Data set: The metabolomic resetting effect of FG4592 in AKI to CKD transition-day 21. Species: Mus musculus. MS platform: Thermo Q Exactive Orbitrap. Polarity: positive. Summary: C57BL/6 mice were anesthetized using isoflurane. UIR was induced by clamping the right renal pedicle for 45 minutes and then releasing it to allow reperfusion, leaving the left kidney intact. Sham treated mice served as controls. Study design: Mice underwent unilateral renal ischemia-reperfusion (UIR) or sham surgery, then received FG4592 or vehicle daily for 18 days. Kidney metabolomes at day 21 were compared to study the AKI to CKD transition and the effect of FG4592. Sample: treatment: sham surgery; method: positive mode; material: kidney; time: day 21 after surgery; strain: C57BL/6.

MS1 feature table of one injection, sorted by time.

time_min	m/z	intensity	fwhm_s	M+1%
1.55	255.1	3.1e6	6	-
1.55	266.1	3.0e6	8	20
1.55	292.1	2.8e6	5	-
1.55	222.1	2.8e6	7	-
1.55	264.1	2.0e6	5	-
1.55	236.2	1.8e6	5	-
1.55	114.1	1.8e6	14	-
1.55	342.1	1.8e6	6	-
1.55	370.1	1.4e6	9	-
1.55	248.1	1.3e6	6	-
1.55	326.1	1.1e6	5	-
1.55	248.1	7.5e5	8	-
1.55	242.1	7.5e5	4	-
1.55	117.1	7.5e5	7	-
1.55	173.1	6.6e5	6	-
1.55	153.1	5.2e5	9	-
1.55	180.1	4.9e5	9	-
1.55	253.1	4.2e5	10	-
1.55	482.1	2.7e5	9	-
1.55	332.1	2.5e5	7	-
1.55	109.1	2.1e5	17	-
1.57	114.1	3.5e6	7	-
1.57	129.1	2.2e6	7	-
1.57	249.1	1.9e6	7	28
1.57	171.1	1.7e6	11	9
1.57	143.0	1.6e6	35	-
1.57	116.1	1.3e6	6	-
1.57	325.2	9.6e5	5	-
1.57	189.1	8.6e5	4	-
1.57	431.0	8.3e5	5	-
1.57	154.1	6.4e5	7	-
1.57	100.0	5.5e5	5	-
1.57	154.0	5.5e5	11	-
1.57	308.1	4.7e5	7	-
1.57	93.1	3.1e5	5	-
1.57	167.0	2.6e5	10	-
1.57	242.1	2.6e5	5	-
1.59	102.1	4.0e6	7	-
1.59	254.1	3.5e6	8	-
1.59	159.1	2.6e6	4	-
1.59	191.1	1.9e6	5	-
1.59	319.1	1.6e6	5	-
1.59	175.1	1.2e6	4	-
1.59	339.1	9.7e5	7	-
1.59	151.1	7.0e5	6	-
1.59	166.1	6.6e5	5	-
1.59	142.0	6.6e5	6	-
1.59	157.1	6.1e5	9	-
1.59	233.1	5.3e5	5	-
1.59	182.1	4.0e5	5	-
1.59	291.1	3.2e5	7	-
1.59	244.1	3.1e5	8	-
1.59	202.1	3.0e5	8	-
1.61	262.1	3.6e6	5	-
1.61	247.1	3.6e6	4	20
1.61	133.1	3.1e6	4	-
1.61	162.1	2.5e6	5	-
1.61	113.0	1.7e6	8	-
1.61	179.0	1.6e6	4	-
1.61	121.1	1.6e6	9	-
1.61	427.1	1.3e6	4	-
1.61	157.1	9.7e5	5	-
1.61	302.1	9.5e5	8	-
1.61	116.1	8.3e5	5	-
1.61	309.1	8.1e5	8	-
1.61	306.1	6.8e5	5	-
1.61	325.1	6.7e5	15	-
1.61	150.1	5.8e5	5	-
1.61	274.1	5.7e5	5	-
1.61	168.1	5.6e5	6	-
1.61	214.1	5.6e5	5	-
1.61	154.0	5.4e5	12	-
1.61	162.0	5.1e5	7	-
1.61	372.1	4.9e5	8	-
1.61	157.1	4.8e5	8	-
1.61	125.1	4.7e5	13	-
1.61	264.1	4.4e5	5	-
1.61	246.1	3.9e5	7	-
1.61	308.2	3.8e5	11	-
1.64	251.2	4.0e6	5	29
1.64	102.1	3.8e6	5	-
1.64	199.1	2.9e6	4	10
1.64	433.1	2.9e6	5	21
1.64	394.2	2.3e6	5	-
1.64	276.1	1.9e6	5	26
1.64	415.0	1.7e6	5	-
1.64	246.1	1.6e6	12	-
1.64	337.2	1.5e6	5	-
1.64	143.1	1.5e6	4	-
1.64	237.1	1.4e6	5	21
1.64	275.2	1.4e6	7	-
1.64	155.1	1.3e6	4	-
1.64	309.1	9.9e5	4	-
1.64	142.1	7.9e5	18	-
1.64	199.2	7.4e5	8	-
1.64	98.1	6.7e5	44	-
1.64	304.1	6.5e5	7	-
1.64	428.2	6.5e5	4	-
1.64	244.1	6.4e5	4	-
1.64	129.1	6.2e5	12	-
